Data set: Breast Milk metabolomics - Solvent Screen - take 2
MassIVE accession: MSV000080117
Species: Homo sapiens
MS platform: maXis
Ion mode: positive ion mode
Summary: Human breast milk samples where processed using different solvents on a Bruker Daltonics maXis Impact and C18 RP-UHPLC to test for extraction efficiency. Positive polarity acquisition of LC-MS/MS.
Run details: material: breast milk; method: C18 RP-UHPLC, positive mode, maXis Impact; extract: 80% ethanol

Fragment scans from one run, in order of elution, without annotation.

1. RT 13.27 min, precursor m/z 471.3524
ions = [(471.351,100),(427.294,11),(392.306,10),(318.960,8),(247.059,8),(184.966,7),(287.145,7),(115.973,7),(301.023,7),(285.252,7),(135.990,7),(429.060,7),(297.128,7),(362.993,6)]

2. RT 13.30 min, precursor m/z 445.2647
ions = [(445.263,100),(399.254,26),(341.215,21),(400.260,20),(443.278,11),(200.975,8),(395.396,8),(169.125,8),(212.989,8),(125.024,7),(173.028,7),(246.967,7),(281.032,7),(401.268,7)]

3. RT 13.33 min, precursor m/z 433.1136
ions = [(365.123,100),(366.125,21),(185.053,9),(256.107,9),(430.306,8),(310.286,7),(185.104,6),(247.017,6),(335.134,6),(385.200,6),(430.346,6),(116.994,6),(281.117,6),(147.009,5)]

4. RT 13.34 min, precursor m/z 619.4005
ions = [(619.397,100),(573.386,32),(617.437,15),(329.972,10),(558.018,9),(554.480,9),(269.004,8),(236.275,8),(449.260,8),(571.727,8),(242.857,7),(365.128,7),(119.963,7),(367.118,7)]

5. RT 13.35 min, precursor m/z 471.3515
ions = [(471.353,100),(343.819,11),(117.057,9),(376.198,8),(240.974,8),(119.965,8),(147.009,8),(314.041,8),(403.290,8),(372.022,7),(386.990,7),(346.985,7),(335.149,7),(380.335,6)]

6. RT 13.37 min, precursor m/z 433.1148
ions = [(365.123,100),(366.127,16),(431.313,12),(177.020,11),(431.278,9),(305.092,8),(185.047,8),(267.056,7),(177.047,6),(367.126,6),(119.016,6),(299.134,6),(192.863,5),(347.116,5)]

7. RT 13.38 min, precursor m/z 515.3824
ions = [(515.381,100),(365.122,35),(470.351,17),(413.859,15),(241.116,13),(341.218,13),(283.275,12),(220.071,12),(348.124,12),(167.110,12),(133.981,11),(243.127,11),(328.241,11),(475.015,11)]

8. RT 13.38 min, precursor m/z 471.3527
ions = [(471.356,100),(427.294,13),(212.253,10),(90.954,9),(452.385,9),(233.844,8),(120.941,8),(283.131,8),(234.991,8),(466.914,8),(292.939,7),(180.976,7),(333.024,7),(390.003,6)]

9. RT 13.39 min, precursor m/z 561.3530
ions = [(561.351,100),(559.411,72),(559.547,18),(247.224,8),(516.368,8),(258.154,7),(131.043,7),(101.077,7),(441.074,7),(158.994,6),(452.990,6),(515.347,6),(559.669,6),(116.977,6)]

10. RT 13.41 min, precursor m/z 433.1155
ions = [(365.124,100),(366.129,18),(115.975,11),(367.125,11),(179.026,10),(95.092,8),(100.038,8),(267.062,7),(387.256,7),(135.093,6),(314.324,6),(189.167,6),(431.333,6),(368.980,6)]

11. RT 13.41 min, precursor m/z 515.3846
ions = [(515.382,100),(469.337,13),(365.124,11),(283.282,10),(512.202,10),(101.077,9),(319.022,9),(512.554,9),(184.894,8),(473.030,8),(431.300,8),(119.961,8),(144.078,8),(476.019,8)]

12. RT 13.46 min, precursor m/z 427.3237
ions = [(427.325,100),(223.101,9),(311.186,9),(396.464,9),(252.954,8),(262.890,8),(359.245,8),(182.936,8),(133.981,7),(163.010,7),(242.857,7),(337.237,7),(340.938,7),(268.124,7)]

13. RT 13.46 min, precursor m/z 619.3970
ions = [(619.398,100),(617.623,24),(616.616,22),(574.386,16),(168.991,11),(617.441,10),(573.392,10),(204.988,9),(478.010,9),(151.027,9),(515.350,9),(377.254,8),(617.870,8),(247.107,8)]

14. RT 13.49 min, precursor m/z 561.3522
ions = [(561.353,100),(559.411,55),(559.545,23),(515.346,18),(115.971,11),(457.299,10),(515.418,5),(513.409,5),(177.028,5),(204.991,5),(315.335,5),(445.418,5),(365.137,5),(300.996,5)]

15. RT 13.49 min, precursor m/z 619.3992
ions = [(619.398,100),(616.615,32),(365.120,20),(615.614,18),(158.136,14),(617.436,12),(574.386,10),(115.078,10),(340.652,10),(553.863,10),(596.412,10),(304.195,9),(231.028,9),(191.075,9)]

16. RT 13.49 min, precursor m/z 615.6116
ions = [(615.609,100),(365.124,19),(87.049,19),(573.388,16),(612.921,12),(459.299,12),(490.998,10),(571.352,10),(115.969,10),(594.413,9),(611.907,9),(215.999,9),(371.248,8),(406.021,8)]

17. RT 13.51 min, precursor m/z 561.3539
ions = [(559.410,100),(561.352,95),(559.545,57),(457.314,19),(434.092,12),(436.972,12),(516.904,12),(281.952,11),(208.111,11),(470.341,11),(414.256,11),(183.079,10),(282.293,10),(557.599,10)]

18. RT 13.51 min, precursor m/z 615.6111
ions = [(615.611,100),(573.389,16),(183.862,10),(513.038,10),(365.131,10),(87.054,10),(158.977,9),(377.175,9),(126.972,9),(281.010,9),(492.961,8),(459.462,8),(612.946,8),(612.424,7)]

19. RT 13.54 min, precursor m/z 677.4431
ions = [(677.444,100),(675.474,23),(631.445,12),(553.382,10),(201.971,10),(350.219,10),(641.437,10),(556.857,9),(333.009,9),(101.101,9),(157.105,9),(206.986,9),(652.973,9),(175.048,8)]

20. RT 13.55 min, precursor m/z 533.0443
ions = [(365.124,100),(366.128,18),(531.351,15),(367.130,10),(165.101,8),(189.055,8),(222.995,8),(160.017,7),(163.005,7),(315.188,7),(530.328,7),(368.125,6),(212.013,6),(465.846,6)]

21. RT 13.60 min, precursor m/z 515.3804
ions = [(515.381,100),(365.124,13),(469.336,12),(145.113,10),(411.292,9),(133.986,9),(455.039,9),(259.100,8),(357.112,7),(501.582,7),(283.288,7),(115.969,7),(113.077,7),(366.125,7)]

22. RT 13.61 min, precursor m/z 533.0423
ions = [(365.124,100),(366.129,22),(531.340,17),(531.406,10),(367.124,7),(222.991,7),(530.867,7),(474.440,6),(243.781,6),(291.189,6),(491.051,5),(115.969,5),(286.994,5),(349.950,5)]

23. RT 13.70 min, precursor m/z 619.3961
ions = [(619.400,100),(616.610,47),(573.386,26),(365.127,22),(617.444,13),(366.124,12),(457.299,12),(515.348,12),(617.612,12),(279.002,12),(616.620,11),(443.803,10),(582.894,10),(189.038,10)]

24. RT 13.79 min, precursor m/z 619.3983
ions = [(619.394,100),(616.611,19),(617.613,16),(573.384,12),(115.970,11),(365.114,11),(176.129,11),(271.094,11),(117.963,10),(617.455,10),(286.925,10),(307.963,10),(160.987,10),(168.974,10)]

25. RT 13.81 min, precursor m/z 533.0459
ions = [(365.122,100),(531.345,16),(366.124,15),(347.122,10),(432.848,8),(335.174,8),(407.821,8),(187.100,7),(365.191,7),(531.518,7),(486.343,7),(233.907,7),(335.243,7),(494.996,7)]

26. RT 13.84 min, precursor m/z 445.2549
ions = [(445.252,100),(399.242,21),(341.198,21),(400.250,16),(443.308,15),(279.002,13),(206.986,12),(236.991,12),(342.198,10),(156.014,9),(284.165,9),(136.921,9),(205.960,9),(415.062,9)]

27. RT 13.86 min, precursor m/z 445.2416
ions = [(445.240,100),(399.234,25),(81.068,10),(279.004,8),(297.011,8),(200.971,7),(384.944,7),(405.974,7),(365.092,7),(163.073,7),(204.193,7),(443.260,7),(400.242,7),(116.952,7)]

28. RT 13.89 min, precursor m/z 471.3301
ions = [(471.332,100),(365.105,7),(433.005,7),(306.856,7),(141.981,6),(226.991,6),(133.088,6),(189.016,6),(237.914,5),(115.968,5),(275.130,5),(409.016,5),(222.996,5),(302.972,5)]

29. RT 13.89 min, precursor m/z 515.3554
ions = [(515.355,100),(207.041,11),(513.481,11),(217.083,10),(259.126,10),(133.084,10),(357.186,10),(365.107,10),(209.129,9),(381.799,9),(509.564,9),(173.015,9),(219.027,9),(283.258,9)]

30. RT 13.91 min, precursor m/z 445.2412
ions = [(445.242,100),(399.235,20),(400.242,17),(443.293,13),(176.970,12),(341.192,11),(443.341,10),(127.035,9),(56.995,8),(188.970,7),(280.990,7),(277.079,7),(178.972,7),(443.263,7)]

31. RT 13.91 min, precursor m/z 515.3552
ions = [(515.353,100),(365.113,10),(366.118,10),(241.000,9),(312.291,9),(140.142,9),(174.989,8),(469.329,8),(512.179,8),(513.448,8),(469.252,8),(246.240,7),(219.053,7),(407.810,7)]

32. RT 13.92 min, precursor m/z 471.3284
ions = [(471.332,100),(302.982,9),(469.320,8),(134.090,8),(427.337,8),(213.949,7),(241.092,7),(168.998,7),(365.100,7),(233.015,6),(261.963,6),(87.045,6),(410.972,6),(422.052,6)]

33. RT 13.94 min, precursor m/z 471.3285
ions = [(471.330,100),(425.321,8),(284.812,8),(321.324,8),(285.980,6),(378.964,6),(429.269,6),(181.009,6),(213.109,6),(304.974,6),(87.047,6),(191.030,6),(320.989,6),(370.907,6)]

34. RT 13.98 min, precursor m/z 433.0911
ions = [(365.105,100),(366.111,18),(177.011,11),(431.257,9),(220.992,8),(343.189,6),(371.232,5),(430.285,5),(305.092,5),(268.049,5),(162.049,5),(306.075,5),(417.265,5),(138.057,4)]
